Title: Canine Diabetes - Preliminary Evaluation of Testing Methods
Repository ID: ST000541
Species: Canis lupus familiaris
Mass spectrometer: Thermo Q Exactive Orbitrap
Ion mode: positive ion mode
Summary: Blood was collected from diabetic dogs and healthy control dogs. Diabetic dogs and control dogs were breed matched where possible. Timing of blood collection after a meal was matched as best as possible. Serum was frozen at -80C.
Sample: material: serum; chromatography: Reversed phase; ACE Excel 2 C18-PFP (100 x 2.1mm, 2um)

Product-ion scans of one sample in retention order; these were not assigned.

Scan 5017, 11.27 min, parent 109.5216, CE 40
strong (>30%): 87.004
medium (5-30%): 72.937 74.998 77.999 86.006 96.009
weak (<5%): 84.003 90.948 98.014

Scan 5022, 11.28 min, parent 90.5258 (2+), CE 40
strong (>30%): 56.965 71.655 88.541 123.299 142.110 155.973 165.854

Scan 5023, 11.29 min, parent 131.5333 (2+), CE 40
strong (>30%): 88.004 97.010
medium (5-30%): 76.515 85.520 87.004 89.002 98.007 99.512 100.510 106.015 108.517 115.964 116.972 133.974
weak (<5%): 56.965 57.935 76.496 78.999 88.506 96.009 97.511 107.012 109.515 113.963 117.959 118.967 135.970 138.980

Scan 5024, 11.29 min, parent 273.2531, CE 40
strong (>30%): 54.000 92.083 95.086 109.101 224.801 228.196

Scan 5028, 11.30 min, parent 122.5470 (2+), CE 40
strong (>30%): 56.965 67.510 76.515 79.018 88.023
medium (5-30%): 58.505 70.013 90.526 97.029 99.531
weak (<5%): 79.520 85.520 88.525

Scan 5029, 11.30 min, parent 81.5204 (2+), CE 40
strong (>30%): 54.034 56.091 56.965 76.515 161.250

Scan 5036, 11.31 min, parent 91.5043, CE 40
strong (>30%): 56.470 67.510 71.183 71.851 74.215

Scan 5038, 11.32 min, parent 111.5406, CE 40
strong (>30%): 88.004 97.010 98.007
medium (5-30%): 56.965 87.004 89.002 106.015
weak (<5%): 60.044 89.034

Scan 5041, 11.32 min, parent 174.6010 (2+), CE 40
strong (>30%): 56.965 84.959 136.580 145.585 151.940
medium (5-30%): 64.811 65.113 67.700 75.963 91.054 146.088 159.969 160.590 182.015 277.784 297.943

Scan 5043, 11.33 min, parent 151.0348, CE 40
strong (>30%): 88.004 97.009
medium (5-30%): 87.004 100.024 105.004 106.015 115.964 116.972 128.019 133.975 146.030
weak (<5%): 54.972 68.952 78.999 79.015 86.993 91.054 109.076 111.020 117.964 118.034 138.980 144.013

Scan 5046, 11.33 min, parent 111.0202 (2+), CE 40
strong (>30%): 87.004 88.004 96.009 97.010 113.964
medium (5-30%): 76.515 77.999 85.520 88.503 89.002 98.007 106.014 115.964 116.972 131.974 133.974
weak (<5%): 56.965 64.869 69.413 73.982 77.013 78.999 87.505 103.368 104.421 105.790 180.370

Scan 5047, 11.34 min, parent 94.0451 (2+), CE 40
strong (>30%): 71.029 80.034
medium (5-30%): 59.521 68.527 71.530 72.028 80.535 82.537
weak (<5%): 50.516 62.024 81.033 91.542 100.024 118.034

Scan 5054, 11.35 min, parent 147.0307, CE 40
strong (>30%): 64.928 123.964
medium (5-30%): 124.015
weak (<5%): 142.025

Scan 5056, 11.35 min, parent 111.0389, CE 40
strong (>30%): 87.004 88.004 97.010
medium (5-30%): 56.965 89.002 96.009 98.007 106.015

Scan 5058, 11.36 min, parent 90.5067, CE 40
strong (>30%): 54.348 56.965 67.020 71.813 82.030

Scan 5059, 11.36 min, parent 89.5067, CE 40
strong (>30%): 56.965 72.081
medium (5-30%): 72.044

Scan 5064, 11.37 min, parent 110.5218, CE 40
strong (>30%): 87.004 88.004 97.009
medium (5-30%): 74.998 96.010 106.015
weak (<5%): 56.965 72.937 77.999

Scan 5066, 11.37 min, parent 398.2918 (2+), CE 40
strong (>30%): 59.049 66.818 66.847 71.090 80.952 89.060 237.495 272.507 320.463 456.809

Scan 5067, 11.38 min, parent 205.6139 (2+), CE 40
strong (>30%): 57.037 57.070 66.385 93.572 107.060 117.619 133.535 152.886 198.578 399.767

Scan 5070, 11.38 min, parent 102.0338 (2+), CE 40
strong (>30%): 56.965 60.045 67.510 76.515 88.023
medium (5-30%): 58.505 59.061 61.040 79.018 97.029
weak (<5%): 61.048 88.525

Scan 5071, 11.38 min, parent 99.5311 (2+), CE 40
strong (>30%): 53.158 55.242 72.044 85.658 88.090 111.064 117.433 193.483 194.483

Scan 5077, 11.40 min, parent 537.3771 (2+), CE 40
strong (>30%): 89.060 92.076
medium (5-30%): 75.239 93.782 97.872 104.107 107.645 111.518 133.086 155.072 178.024 201.214 308.092 392.794 446.198 644.629 653.776

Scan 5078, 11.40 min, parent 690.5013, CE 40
strong (>30%): 59.049 89.060
medium (5-30%): 57.070 256.217

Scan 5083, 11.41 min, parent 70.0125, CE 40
strong (>30%): 51.906 66.934

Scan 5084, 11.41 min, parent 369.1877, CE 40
strong (>30%): 58.744 63.030 84.062 140.830 154.273 178.380

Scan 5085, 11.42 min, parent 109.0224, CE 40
strong (>30%): 87.004
medium (5-30%): 74.998 77.999 84.003 86.006 96.009
weak (<5%): 71.940 72.937 90.947 95.011 98.013

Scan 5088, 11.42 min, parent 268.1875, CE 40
strong (>30%): 132.081 250.178 268.188
medium (5-30%): 75.035 120.081 144.080

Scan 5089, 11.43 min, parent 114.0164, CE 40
strong (>30%): 71.029 80.034
medium (5-30%): 91.001
weak (<5%): 74.060 89.040 99.006 100.024

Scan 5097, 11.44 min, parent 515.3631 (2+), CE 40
strong (>30%): 89.060
medium (5-30%): 73.717 81.794 86.891 101.096 110.693 133.086 150.038 267.846 311.649 313.697 776.581

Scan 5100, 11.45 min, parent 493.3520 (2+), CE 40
strong (>30%): 89.060
medium (5-30%): 74.234 82.261 133.087 177.113 213.988 258.386 289.569 404.301

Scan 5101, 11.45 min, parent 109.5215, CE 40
strong (>30%): 87.004
medium (5-30%): 72.937 74.998 86.006 96.009
weak (<5%): 77.999 84.003 90.948 98.013

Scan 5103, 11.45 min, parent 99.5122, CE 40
strong (>30%): 55.018 57.045 72.044

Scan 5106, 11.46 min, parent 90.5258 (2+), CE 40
strong (>30%): 51.207 59.860 67.510 78.335 88.034 120.220 141.410

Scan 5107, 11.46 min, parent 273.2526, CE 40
strong (>30%): 68.939 109.048 110.873 117.061 236.114

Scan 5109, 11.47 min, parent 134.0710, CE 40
strong (>30%): 90.001 98.007 99.006 100.006
medium (5-30%): 89.002 91.001 108.011 117.960 119.957 121.957 134.071
weak (<5%): 118.960

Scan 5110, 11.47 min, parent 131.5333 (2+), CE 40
strong (>30%): 88.004 97.010
medium (5-30%): 76.515 85.521 87.004 89.002 98.007 99.512 100.510 106.015 108.517 115.964 116.972 133.974
weak (<5%): 56.965 76.496 78.999 88.506 96.010 97.511 98.512 109.515 111.020 113.963 117.959 118.967 135.970 138.980

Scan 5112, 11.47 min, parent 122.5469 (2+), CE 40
strong (>30%): 56.965 67.510 76.515 79.018 88.023
medium (5-30%): 58.505 70.013 85.520 90.526 97.029 99.531
weak (<5%): 79.520 88.525

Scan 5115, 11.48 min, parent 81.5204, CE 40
strong (>30%): 54.034
medium (5-30%): 50.797 52.661 56.965 60.609 69.314 69.736

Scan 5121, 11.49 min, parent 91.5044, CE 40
strong (>30%): 50.930 52.470 60.492 85.686

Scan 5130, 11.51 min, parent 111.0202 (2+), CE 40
strong (>30%): 87.004 88.004 97.010 113.964
medium (5-30%): 56.965 76.515 85.521 88.503 89.002 96.009 98.007 106.015 115.964 117.959 131.974 133.975
weak (<5%): 55.227 74.362 78.998 87.505 99.820 124.663 151.595 182.173

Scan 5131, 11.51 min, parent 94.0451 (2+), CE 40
strong (>30%): 71.029 80.034
medium (5-30%): 59.521 68.527 71.530 72.028 80.535 82.537
weak (<5%): 50.516 60.022 62.024 77.008 77.532 81.033 83.038 100.024 118.035

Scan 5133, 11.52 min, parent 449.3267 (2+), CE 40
strong (>30%): 89.060
medium (5-30%): 66.023 72.491 73.862 83.085 87.044 91.130 94.223 97.343 101.096 133.085 138.222 138.910 145.123 159.138 177.404 191.129 274.333 700.697 767.270

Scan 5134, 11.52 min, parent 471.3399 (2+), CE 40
strong (>30%): 89.060
medium (5-30%): 86.585 87.867 112.110 123.595 133.086 148.527 206.538 217.048 294.563 354.852 661.067 694.008 727.415

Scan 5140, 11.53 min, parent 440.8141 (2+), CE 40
strong (>30%): 89.060 99.238 99.245 133.858 246.366 376.464 412.568

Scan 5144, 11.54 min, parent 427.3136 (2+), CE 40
strong (>30%): 89.060
medium (5-30%): 63.910 64.322 77.637 85.769 87.044 96.682 101.096 103.076 133.086 151.236 232.553 272.491 620.301 729.084

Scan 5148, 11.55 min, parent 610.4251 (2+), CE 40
strong (>30%): 89.060
medium (5-30%): 86.325 87.400 101.096 106.460 112.532 113.654 133.086 165.768 177.112 314.171 346.406 788.475

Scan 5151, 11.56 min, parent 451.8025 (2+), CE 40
strong (>30%): 70.269 83.352 92.076 145.341 237.798 258.559 374.114 440.722 468.821 530.578 560.354 581.048
medium (5-30%): 104.213

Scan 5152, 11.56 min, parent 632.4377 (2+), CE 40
strong (>30%): 89.060
medium (5-30%): 133.086 145.309 155.226 248.351 249.636 258.063 403.939

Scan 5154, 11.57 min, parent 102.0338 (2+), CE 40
strong (>30%): 56.965 60.045 67.510 76.515
medium (5-30%): 59.061 61.040 79.018 85.521 88.023 97.029
weak (<5%): 58.505 61.048

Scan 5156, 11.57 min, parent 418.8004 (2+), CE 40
strong (>30%): 59.049 89.060 779.752
medium (5-30%): 67.918 70.587 75.055 119.402 127.854 301.042 310.662 312.619 356.667

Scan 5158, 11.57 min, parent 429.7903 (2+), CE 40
strong (>30%): 64.958 66.585 79.211 135.352 161.524 367.661 399.366 436.717 727.451
